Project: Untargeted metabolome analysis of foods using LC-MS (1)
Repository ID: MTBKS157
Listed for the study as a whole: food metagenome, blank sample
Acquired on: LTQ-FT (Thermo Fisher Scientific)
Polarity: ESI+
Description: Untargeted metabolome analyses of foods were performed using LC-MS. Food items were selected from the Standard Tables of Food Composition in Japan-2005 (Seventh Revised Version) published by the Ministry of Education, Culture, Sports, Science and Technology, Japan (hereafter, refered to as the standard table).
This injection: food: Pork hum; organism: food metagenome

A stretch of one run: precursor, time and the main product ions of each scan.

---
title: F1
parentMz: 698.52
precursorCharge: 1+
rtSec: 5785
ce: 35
data:
- [209.84, 136]
- [258.85, 277]
- [310.19, 260]
- [347.31, 259]
- [360.44, 267]
- [396.21, 369]
- [400.25, 295]
- [407.66, 273]
- [413.15, 624]
- [417.21, 430]
- [475.50, 999]
- [535.56, 274]
- [563.27, 455]
- [567.40, 236]
- [601.86, 185]
- [623.48, 222]
- [631.72, 112]
- [645.32, 296]
- [646.76, 145]
- [655.27, 108]
- [679.93, 116]
- [680.93, 406]

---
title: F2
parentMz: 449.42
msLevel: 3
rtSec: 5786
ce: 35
data:
- [138.75, 96]
- [154.95, 348]
- [251.33, 999]
- [252.46, 563]
- [295.51, 170]
- [308.31, 169]
- [315.14, 64]
- [335.07, 392]
- [349.22, 137]
- [349.92, 64]
- [406.34, 315]
- [419.90, 225]

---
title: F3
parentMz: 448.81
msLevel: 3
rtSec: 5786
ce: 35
data:
- [138.83, 535]
- [153.09, 206]
- [154.81, 383]
- [181.05, 456]
- [250.95, 961]
- [252.04, 428]
- [264.95, 76]
- [266.14, 259]
- [279.39, 250]
- [292.53, 78]
- [293.29, 999]
- [301.95, 76]
- [320.99, 87]
- [336.30, 270]
- [406.36, 181]
- [431.58, 131]

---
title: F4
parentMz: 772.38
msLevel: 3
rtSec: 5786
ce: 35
data:
- [337.71, 132]
- [439.46, 117]
- [491.73, 166]
- [613.56, 89]
- [631.67, 999]
- [654.50, 136]
- [754.39, 547]

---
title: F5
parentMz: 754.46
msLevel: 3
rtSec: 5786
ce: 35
data:
- [491.20, 35]
- [500.93, 48]
- [613.38, 999]
- [614.00, 86]
- [736.68, 87]

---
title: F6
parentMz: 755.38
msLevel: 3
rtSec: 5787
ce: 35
data:
- [264.19, 161]
- [277.35, 267]
- [596.73, 264]
- [613.66, 430]
- [614.65, 999]
- [710.75, 96]
- [711.37, 90]
- [737.32, 375]

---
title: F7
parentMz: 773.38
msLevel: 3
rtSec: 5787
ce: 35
data:
- [352.35, 71]
- [614.55, 513]
- [632.37, 999]
- [737.96, 120]
- [755.28, 122]

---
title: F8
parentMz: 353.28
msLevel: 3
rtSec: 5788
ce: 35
data:
- [195.02, 999]
- [335.34, 459]

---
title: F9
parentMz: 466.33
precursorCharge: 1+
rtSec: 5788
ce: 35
data:
- [423.42, 70]
- [424.34, 257]
- [448.55, 132]
- [449.30, 999]

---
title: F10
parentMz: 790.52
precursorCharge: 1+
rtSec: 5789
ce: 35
data:
- [491.37, 39]
- [531.32, 39]
- [613.42, 102]
- [614.45, 113]
- [631.57, 186]
- [632.42, 263]
- [654.44, 428]
- [672.32, 295]
- [736.42, 88]
- [754.40, 676]
- [772.39, 999]

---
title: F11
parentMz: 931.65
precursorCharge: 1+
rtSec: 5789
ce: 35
data:
- [329.15, 410]
- [439.30, 415]
- [448.50, 214]
- [452.26, 269]
- [466.33, 553]
- [467.16, 439]
- [467.79, 206]
- [531.46, 999]
- [532.32, 111]
- [637.81, 413]
- [681.75, 480]
- [793.05, 356]
- [827.30, 111]

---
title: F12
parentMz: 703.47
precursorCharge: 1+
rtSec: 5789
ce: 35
data:
- [317.22, 233]
- [333.52, 230]
- [351.31, 363]
- [353.37, 960]
- [373.46, 373]
- [391.71, 116]
- [407.41, 323]
- [409.50, 999]
- [449.14, 101]
- [475.47, 154]
- [545.49, 296]
- [561.04, 168]
- [589.59, 115]
- [597.58, 109]
- [603.68, 662]
- [617.39, 361]
- [645.08, 115]
- [646.94, 107]
- [667.32, 123]
- [684.68, 150]
- [685.45, 975]
- [686.62, 340]

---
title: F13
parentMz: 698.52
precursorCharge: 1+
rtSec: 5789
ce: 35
data:
- [211.30, 57]
- [359.42, 78]
- [487.62, 72]
- [505.63, 91]
- [528.18, 129]
- [570.03, 144]
- [585.64, 138]
- [587.59, 123]
- [589.35, 190]
- [624.14, 546]
- [645.41, 400]
- [662.60, 381]
- [666.62, 410]
- [680.34, 999]

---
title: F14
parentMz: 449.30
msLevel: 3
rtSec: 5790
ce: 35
data:
- [152.35, 168]
- [154.97, 498]
- [156.18, 270]
- [168.20, 121]
- [251.11, 476]
- [292.56, 233]
- [293.44, 526]
- [294.33, 999]
- [295.37, 658]
- [303.28, 60]
- [322.22, 130]
- [329.30, 237]
- [334.60, 932]
- [336.45, 183]
- [350.80, 434]
- [369.74, 52]
- [406.36, 600]

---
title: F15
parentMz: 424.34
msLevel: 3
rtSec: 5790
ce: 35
data:
- [152.92, 34]
- [172.96, 999]
- [182.28, 156]
- [212.00, 96]
- [298.11, 121]
- [308.67, 186]
- [354.14, 369]
- [368.52, 157]

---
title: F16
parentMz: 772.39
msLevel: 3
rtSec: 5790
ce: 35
data:
- [248.36, 53]
- [351.42, 52]
- [531.66, 73]
- [575.27, 90]
- [613.38, 362]
- [614.63, 49]
- [631.44, 999]
- [674.68, 71]
- [736.59, 174]
- [754.47, 933]

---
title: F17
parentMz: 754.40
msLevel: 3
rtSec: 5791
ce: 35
data:
- [264.16, 47]
- [491.91, 59]
- [587.16, 41]
- [613.51, 999]
- [736.75, 124]

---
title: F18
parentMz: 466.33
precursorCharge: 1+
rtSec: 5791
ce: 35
data:
- [423.24, 102]
- [424.32, 274]
- [448.53, 312]
- [449.36, 999]

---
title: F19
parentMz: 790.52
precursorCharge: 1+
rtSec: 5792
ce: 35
data:
- [491.37, 38]
- [531.62, 60]
- [613.58, 75]
- [614.55, 87]
- [631.64, 249]
- [632.39, 243]
- [654.50, 476]
- [672.36, 278]
- [736.41, 102]
- [754.50, 879]
- [772.34, 999]

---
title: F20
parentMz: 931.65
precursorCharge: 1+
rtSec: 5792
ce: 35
data:
- [283.21, 91]
- [448.35, 458]
- [449.14, 151]
- [466.31, 661]
- [467.24, 866]
- [468.70, 175]
- [655.55, 307]
- [785.24, 350]
- [796.68, 789]
- [823.58, 116]
- [834.73, 61]
- [869.37, 310]
- [872.65, 254]
- [914.86, 999]

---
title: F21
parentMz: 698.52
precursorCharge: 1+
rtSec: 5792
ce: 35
data:
- [193.18, 198]
- [368.12, 423]
- [429.30, 216]
- [436.52, 271]
- [458.29, 776]
- [510.70, 499]
- [542.22, 253]
- [671.69, 137]
- [680.37, 999]

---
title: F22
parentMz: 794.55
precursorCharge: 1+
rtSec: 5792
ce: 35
data:
- [288.96, 295]
- [295.26, 82]
- [401.52, 153]
- [420.55, 127]
- [449.00, 109]
- [498.59, 130]
- [505.48, 148]
- [544.40, 91]
- [547.60, 74]
- [557.47, 202]
- [614.66, 199]
- [619.44, 156]
- [627.77, 837]
- [638.36, 117]
- [645.50, 312]
- [668.62, 103]
- [683.80, 97]
- [727.55, 295]
- [750.87, 278]
- [758.56, 308]
- [775.63, 310]
- [776.36, 999]

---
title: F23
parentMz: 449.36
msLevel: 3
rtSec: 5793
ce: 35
data:
- [154.91, 305]
- [156.01, 395]
- [196.16, 428]
- [266.17, 291]
- [292.40, 588]
- [299.40, 377]
- [351.90, 999]
- [406.24, 428]
- [431.27, 914]

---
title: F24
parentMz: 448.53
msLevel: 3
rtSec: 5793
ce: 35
data:
- [154.88, 786]
- [176.29, 155]
- [181.09, 431]
- [279.06, 628]
- [292.36, 108]
- [294.76, 186]
- [295.45, 999]
- [313.42, 215]
- [350.21, 199]
- [431.30, 155]

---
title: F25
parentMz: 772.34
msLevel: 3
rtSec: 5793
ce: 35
data:
- [249.40, 34]
- [351.30, 36]
- [450.82, 52]
- [531.55, 37]
- [613.40, 87]
- [631.54, 999]
- [654.54, 100]
- [736.77, 68]
- [754.34, 361]
- [755.00, 83]

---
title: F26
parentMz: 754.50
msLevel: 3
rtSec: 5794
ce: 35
data:
- [491.32, 73]
- [613.63, 999]
- [633.97, 34]

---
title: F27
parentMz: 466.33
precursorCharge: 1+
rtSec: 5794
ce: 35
data:
- [423.25, 342]
- [448.18, 999]

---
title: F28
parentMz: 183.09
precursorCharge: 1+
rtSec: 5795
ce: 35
data:
- [128.94, 79]
- [146.84, 457]
- [164.90, 999]

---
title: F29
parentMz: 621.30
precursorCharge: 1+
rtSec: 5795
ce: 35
data:
- [268.63, 328]
- [269.39, 340]
- [327.62, 155]
- [343.42, 414]
- [382.65, 233]
- [473.55, 353]
- [495.28, 296]
- [508.42, 132]
- [521.23, 152]
- [522.60, 349]
- [530.37, 85]
- [547.57, 127]
- [552.40, 287]
- [559.86, 184]
- [561.94, 620]
- [571.21, 77]
- [579.69, 404]
- [584.96, 378]
- [603.22, 999]

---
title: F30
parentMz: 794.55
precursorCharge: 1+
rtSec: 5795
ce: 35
data:
- [307.41, 50]
- [394.53, 79]
- [409.44, 59]
- [419.13, 125]
- [493.38, 95]
- [505.42, 547]
- [545.49, 991]
- [585.72, 85]
- [627.46, 731]
- [634.23, 133]
- [645.54, 157]
- [649.78, 70]
- [651.64, 76]
- [662.05, 108]
- [663.61, 116]
- [693.42, 69]
- [732.42, 178]
- [750.34, 236]
- [758.22, 114]
- [776.42, 999]
- [777.11, 75]
- [794.89, 119]

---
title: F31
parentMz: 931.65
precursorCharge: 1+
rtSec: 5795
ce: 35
data:
- [399.67, 176]
- [467.08, 999]
- [688.14, 250]
- [896.67, 175]
- [914.13, 305]

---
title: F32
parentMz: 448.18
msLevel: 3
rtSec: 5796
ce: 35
data:
- [154.90, 424]
- [208.33, 45]
- [209.18, 42]
- [237.53, 56]
- [250.95, 372]
- [279.19, 44]
- [292.34, 190]
- [293.32, 999]
- [294.33, 298]
- [306.98, 88]
- [329.10, 85]
- [335.06, 33]
- [405.09, 195]
- [431.35, 52]

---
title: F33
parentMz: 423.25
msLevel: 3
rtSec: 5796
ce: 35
data:
- [135.02, 34]
- [143.15, 47]
- [149.25, 60]
- [172.95, 999]
- [180.52, 38]
- [181.15, 102]
- [182.78, 68]
- [289.34, 38]
- [297.36, 47]
- [307.11, 64]
- [324.57, 40]
- [325.19, 35]
- [353.15, 353]

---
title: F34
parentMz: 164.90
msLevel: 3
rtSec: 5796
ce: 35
data:
- [68.89, 30]
- [128.97, 391]
- [146.97, 999]

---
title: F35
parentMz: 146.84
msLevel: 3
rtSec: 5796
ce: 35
data:
- [60.92, 46]
- [68.89, 999]
- [111.07, 111]
- [129.08, 208]

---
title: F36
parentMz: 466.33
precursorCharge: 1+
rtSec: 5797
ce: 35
data:
- [423.22, 322]
- [448.17, 999]

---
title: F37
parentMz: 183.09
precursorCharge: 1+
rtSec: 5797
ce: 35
data:
- [128.89, 90]
- [146.88, 521]
- [164.92, 999]

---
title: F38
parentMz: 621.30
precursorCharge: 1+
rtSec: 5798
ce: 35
data:
- [182.97, 296]
- [259.08, 124]
- [283.55, 132]
- [287.19, 67]
- [322.25, 61]
- [361.39, 319]
- [395.39, 131]
- [399.33, 233]
- [401.30, 42]
- [415.00, 295]
- [429.37, 531]
- [505.17, 165]
- [520.43, 246]
- [529.07, 302]
- [553.06, 103]
- [558.03, 281]
- [562.51, 999]
- [567.31, 308]
- [574.82, 67]
- [602.62, 409]
- [603.32, 936]
- [604.32, 145]

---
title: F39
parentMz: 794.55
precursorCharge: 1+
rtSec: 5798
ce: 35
data:
- [277.29, 218]
- [310.26, 92]
- [393.32, 109]
- [456.10, 136]
- [501.67, 252]
- [505.55, 305]
- [512.29, 90]
- [540.82, 111]
- [545.51, 999]
- [612.54, 112]
- [617.61, 87]
- [622.72, 177]
- [627.32, 545]
- [635.33, 186]
- [645.44, 336]
- [651.27, 93]
- [653.61, 269]
- [666.55, 81]
- [732.68, 113]
- [740.50, 84]
- [758.49, 388]
- [776.33, 712]

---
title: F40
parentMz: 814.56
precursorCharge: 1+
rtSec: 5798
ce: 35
data:
- [572.48, 134]
- [587.63, 122]
- [717.76, 64]
- [754.85, 211]
- [779.36, 38]
- [796.89, 257]
- [797.53, 999]

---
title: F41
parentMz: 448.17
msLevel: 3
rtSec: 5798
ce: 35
data:
- [155.11, 520]
- [169.19, 47]
- [181.37, 42]
- [195.32, 54]
- [236.96, 36]
- [251.02, 264]
- [278.97, 36]
- [293.18, 999]
- [294.36, 269]
- [321.13, 134]
- [335.23, 131]
- [405.13, 189]

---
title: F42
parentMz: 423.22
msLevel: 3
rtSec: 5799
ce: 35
data:
- [150.67, 190]
- [154.38, 34]
- [172.94, 999]
- [186.08, 45]
- [191.23, 71]
- [293.13, 116]
- [307.40, 119]
- [311.00, 43]
- [325.35, 334]
- [339.15, 190]
- [367.08, 179]
- [381.16, 86]

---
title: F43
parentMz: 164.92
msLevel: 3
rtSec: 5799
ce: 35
data:
- [82.93, 44]
- [86.76, 50]
- [128.99, 205]
- [146.97, 999]

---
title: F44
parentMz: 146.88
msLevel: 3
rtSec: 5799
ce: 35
data:
- [68.88, 999]
- [84.98, 89]
- [110.78, 75]
- [128.80, 155]
- [140.99, 93]

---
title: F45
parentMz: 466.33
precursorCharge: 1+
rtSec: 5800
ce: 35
data:
- [423.36, 341]
- [448.29, 999]

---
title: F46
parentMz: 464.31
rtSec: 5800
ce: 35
data:
- [292.38, 44]
- [310.33, 290]
- [446.30, 999]

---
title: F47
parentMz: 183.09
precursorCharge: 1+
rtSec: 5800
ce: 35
data:
- [128.93, 104]
- [146.94, 466]
- [164.98, 999]

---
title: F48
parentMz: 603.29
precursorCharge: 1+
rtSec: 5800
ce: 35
data:
- [203.00, 41]
- [211.22, 58]
- [269.21, 804]
- [287.34, 999]
- [299.08, 43]
- [317.14, 98]
- [343.41, 159]
- [353.17, 42]
- [361.30, 495]
- [402.90, 71]
- [441.52, 259]
- [449.36, 45]
- [505.55, 225]
- [521.35, 102]
- [533.19, 87]
- [558.98, 58]
- [560.99, 53]
- [567.07, 44]
- [571.51, 157]
- [585.47, 138]

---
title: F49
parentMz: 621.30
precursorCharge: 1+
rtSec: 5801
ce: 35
data:
- [205.60, 32]
- [227.58, 325]
- [269.80, 34]
- [316.98, 65]
- [361.38, 90]
- [377.11, 48]
- [402.48, 64]
- [448.45, 35]
- [451.45, 96]
- [472.33, 68]
- [515.51, 171]
- [521.48, 65]
- [560.05, 40]
- [563.15, 206]
- [565.38, 60]
- [567.56, 280]
- [585.21, 218]
- [588.89, 104]
- [603.42, 999]

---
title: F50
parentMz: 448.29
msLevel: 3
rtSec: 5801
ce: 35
data:
- [112.69, 99]
- [138.99, 40]
- [154.96, 166]
- [250.95, 422]
- [264.58, 135]
- [292.33, 499]
- [293.35, 999]
- [294.43, 638]
- [312.55, 121]
- [349.08, 156]
- [350.65, 319]
- [392.28, 222]
- [405.28, 206]
- [430.65, 459]

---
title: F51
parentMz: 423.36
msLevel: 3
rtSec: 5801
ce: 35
data:
- [155.07, 117]
- [172.88, 999]
- [207.15, 98]
- [268.45, 166]
- [307.62, 140]
- [311.35, 141]
- [325.05, 170]
- [325.79, 133]
- [328.93, 238]
- [339.15, 131]
- [367.29, 111]

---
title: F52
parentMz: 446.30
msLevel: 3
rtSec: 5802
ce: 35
data:
- [292.40, 999]

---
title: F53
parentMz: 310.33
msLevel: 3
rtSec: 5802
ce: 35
data:
- [95.12, 132]
- [100.12, 850]
- [109.22, 516]
- [111.12, 618]
- [121.18, 513]
- [136.92, 280]
- [149.16, 237]
- [151.36, 90]
- [162.16, 314]
- [292.32, 999]

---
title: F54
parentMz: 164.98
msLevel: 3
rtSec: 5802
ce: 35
data:
- [128.91, 287]
- [146.98, 999]

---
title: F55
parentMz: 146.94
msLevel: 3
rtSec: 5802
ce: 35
data:
- [61.02, 116]
- [68.92, 999]
- [99.15, 296]
- [100.85, 47]
- [110.75, 190]
- [129.12, 142]

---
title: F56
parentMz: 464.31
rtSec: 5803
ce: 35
data:
- [292.42, 56]
- [310.43, 295]
- [446.33, 999]

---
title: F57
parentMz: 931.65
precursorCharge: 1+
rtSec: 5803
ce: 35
data:
- [466.39, 999]
- [581.35, 134]
- [649.66, 113]
- [703.29, 73]
- [760.85, 118]
- [769.57, 46]

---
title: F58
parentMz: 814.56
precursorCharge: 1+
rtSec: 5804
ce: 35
data:
- [283.24, 33]
- [602.70, 30]
- [637.62, 47]
- [672.58, 55]
- [673.69, 66]
- [682.68, 31]
- [685.37, 80]
- [713.36, 53]
- [752.61, 95]
- [770.46, 200]
- [771.40, 53]
- [778.61, 43]
- [795.92, 154]
- [796.63, 999]

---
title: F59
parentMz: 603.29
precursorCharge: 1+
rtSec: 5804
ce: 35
data:
- [173.16, 52]
- [187.00, 37]
- [227.27, 111]
- [243.17, 140]
- [269.06, 217]
- [269.67, 57]
- [287.05, 489]
- [299.18, 243]
- [305.34, 176]
- [311.24, 66]
- [343.46, 38]
- [361.28, 999]
- [441.40, 314]
- [464.66, 109]
- [482.70, 54]
- [493.22, 96]
- [494.49, 331]
- [529.59, 192]
- [530.34, 52]
- [585.14, 527]
- [586.77, 62]

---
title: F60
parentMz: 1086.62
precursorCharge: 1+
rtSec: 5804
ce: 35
data:
- [388.93, 999]
